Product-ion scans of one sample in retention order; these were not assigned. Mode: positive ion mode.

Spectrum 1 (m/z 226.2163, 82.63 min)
100.104[16.6] 141.122[12.4] 155.156[3.6] 166.098[60.8] 167.132[100.0] 168.027[6.5] 184.189[6.2] 185.055[3.8] 208.242[21.8] 209.151[11.3]

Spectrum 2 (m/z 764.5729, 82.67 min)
640.681[20.8] 663.630[23.7] 691.391[22.7] 704.411[50.2] 705.288[37.2] 706.534[38.1] 721.634[65.3] 728.957[46.1] 746.845[100.0] 747.779[76.9]

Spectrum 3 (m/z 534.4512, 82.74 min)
415.914[30.0] 434.110[20.3] 447.244[12.7] 449.478[14.2] 460.183[12.5] 474.255[53.7] 475.056[40.1] 476.460[13.5] 516.459[100.0] 517.505[45.4]

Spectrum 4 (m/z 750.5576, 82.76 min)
390.433[19.2] 412.295[9.9] 609.611[12.3] 626.601[23.3] 627.554[9.7] 663.694[7.6] 690.368[12.7] 692.758[7.3] 707.662[100.0] 732.786[33.8]

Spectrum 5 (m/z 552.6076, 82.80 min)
296.359[50.1] 297.365[7.2] 496.351[10.0] 534.694[100.0] 535.712[39.4]

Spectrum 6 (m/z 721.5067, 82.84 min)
184.059[65.6] 595.374[77.5] 597.569[45.7] 636.270[27.7] 647.500[24.7] 661.235[89.4] 685.720[26.3] 702.825[30.8] 703.575[100.0] 704.609[47.3]

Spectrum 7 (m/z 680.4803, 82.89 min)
475.577[11.9] 593.802[16.8] 595.282[15.4] 620.121[20.5] 620.779[29.5] 622.542[17.5] 624.510[17.0] 661.979[39.4] 662.685[100.0] 663.572[55.1]

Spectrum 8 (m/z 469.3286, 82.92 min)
329.196[92.4] 330.142[13.1] 368.246[9.6] 409.273[43.8] 410.297[10.7] 411.324[17.7] 425.332[11.6] 450.437[13.5] 451.380[100.0] 452.354[47.2]

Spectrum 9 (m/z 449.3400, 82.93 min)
141.015[52.4] 289.207[24.9] 290.240[50.1] 291.208[46.0] 308.225[21.1] 309.276[33.0] 389.329[30.7] 391.382[21.2] 431.337[100.0] 432.335[16.6]

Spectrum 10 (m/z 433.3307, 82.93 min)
98.984[100.0] 109.101[2.3] 123.116[2.1] 149.023[6.8] 154.121[3.3] 208.953[12.5] 210.950[18.1] 212.948[2.6] 320.916[2.3] 392.850[2.1]

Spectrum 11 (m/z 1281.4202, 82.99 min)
513.146[40.8] 946.916[29.8] 955.464[47.9] 1028.872[28.5] 1159.122[37.5] 1196.774[33.9] 1244.756[31.7] 1263.262[97.8] 1264.164[100.0] 1265.196[34.3]

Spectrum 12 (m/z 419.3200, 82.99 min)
117.070[13.1] 140.104[1.3] 149.023[16.4] 263.901[1.1] 335.832[3.0] 359.833[4.7] 360.838[100.0] 377.840[1.7] 378.848[4.2] 419.320[3.7]

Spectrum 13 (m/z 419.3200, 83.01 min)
85.119[21.1] 127.108[61.0] 149.001[20.8] 275.147[100.0] 289.279[10.4] 293.197[28.1] 297.227[14.6] 359.102[21.7] 401.333[42.1] 402.321[13.9]

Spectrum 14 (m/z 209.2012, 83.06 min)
135.066[3.3] 139.185[5.5] 149.047[79.2] 151.127[3.8] 153.136[3.8] 163.118[4.4] 167.063[35.4] 181.206[5.0] 191.037[100.0] 191.952[5.9]

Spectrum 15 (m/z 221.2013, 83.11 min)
118.068[39.6] 137.109[15.8] 151.173[17.0] 161.032[19.1] 163.139[16.3] 165.169[28.1] 175.108[29.1] 179.112[18.0] 203.087[100.0] 204.035[12.0]

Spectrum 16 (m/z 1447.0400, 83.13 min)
575.639[24.2] 845.538[22.0] 853.717[42.2] 854.448[18.8] 871.679[100.0] 872.609[76.4] 1344.495[18.6] 1386.694[23.4] 1428.895[51.3] 1429.668[30.0]

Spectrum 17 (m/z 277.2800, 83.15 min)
132.109[38.3] 146.143[100.0] 203.159[2.0] 217.033[6.1] 219.129[2.2] 221.218[3.0] 234.293[1.8] 235.190[3.6] 259.163[15.2] 260.118[2.2]

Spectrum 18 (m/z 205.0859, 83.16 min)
176.033[100.0]

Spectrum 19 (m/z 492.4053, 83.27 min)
404.195[6.7] 405.184[6.7] 432.067[29.1] 433.303[18.0] 434.342[22.1] 447.423[100.0] 448.368[11.9] 474.391[67.1] 475.369[25.3] 483.675[10.4]

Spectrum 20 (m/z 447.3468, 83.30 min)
85.113[21.5] 99.106[14.2] 141.095[70.6] 149.038[5.4] 287.147[1.7] 289.135[100.0] 307.217[35.3] 387.315[2.0] 429.424[2.4] 431.257[4.8]

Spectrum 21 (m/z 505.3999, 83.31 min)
281.105[18.4] 416.867[14.2] 445.188[40.1] 446.192[21.0] 447.293[23.3] 459.480[12.3] 463.352[9.8] 487.365[100.0] 488.311[19.5] 496.947[14.0]

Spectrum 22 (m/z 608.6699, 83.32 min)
296.356[20.0] 552.501[11.2] 590.788[100.0] 591.766[54.1]

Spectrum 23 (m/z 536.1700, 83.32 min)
149.045[40.7] 167.055[12.0] 281.051[49.9] 299.061[100.0] 320.919[9.6] 344.976[14.3] 359.028[16.5] 415.036[50.5] 417.856[29.2] 476.870[55.4]

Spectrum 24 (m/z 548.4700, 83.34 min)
95.085[71.3] 120.995[60.6] 123.081[40.1] 133.086[100.0] 210.034[40.0] 353.164[56.8] 358.843[52.1] 415.863[43.1] 419.848[69.3] 504.322[44.6]

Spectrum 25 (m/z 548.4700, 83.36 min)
460.768[11.9] 475.411[75.5] 488.050[47.7] 489.230[31.6] 490.278[26.0] 506.542[13.5] 512.513[13.2] 529.932[10.2] 530.612[100.0] 531.382[78.6]

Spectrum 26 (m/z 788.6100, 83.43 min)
184.068[100.0] 185.153[6.1] 506.413[3.9] 603.656[42.1] 728.827[4.3] 729.791[2.2] 745.747[2.0] 769.874[3.7] 770.818[7.5] 771.682[7.4]

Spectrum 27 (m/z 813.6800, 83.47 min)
184.035[100.0] 207.935[7.9] 606.641[9.9] 628.710[7.4] 726.628[8.2] 728.664[12.9] 753.796[4.8] 754.749[8.1] 795.747[33.0] 796.870[6.0]

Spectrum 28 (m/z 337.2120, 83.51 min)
259.201[6.2] 277.130[34.1] 278.135[8.3] 279.114[16.2] 291.337[7.3] 293.259[9.1] 295.264[22.4] 301.362[9.1] 319.249[100.0] 320.233[18.2]

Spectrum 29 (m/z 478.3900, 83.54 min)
263.901[3.6] 281.913[2.4] 304.904[12.6] 322.914[34.8] 359.842[3.9] 360.838[29.0] 394.842[2.6] 418.854[13.7] 419.852[100.0] 437.860[3.6]

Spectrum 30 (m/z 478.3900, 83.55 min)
393.254[17.0] 418.261[18.9] 419.137[29.2] 420.345[24.1] 421.451[13.1] 443.268[11.0] 447.534[13.9] 459.853[24.4] 460.484[100.0] 461.316[85.6]

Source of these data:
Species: Homo sapiens
MS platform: LTQ Orbitrap Velos
This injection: treatment: icMERS-CoV infection; time: 0 h; extract: MPLEx chloroform/methanol, lipid phase; method: lipidomics, positive mode, LC-MS/MS, LTQ Orbitrap Velos; material: primary human airway epithelial cells
Study: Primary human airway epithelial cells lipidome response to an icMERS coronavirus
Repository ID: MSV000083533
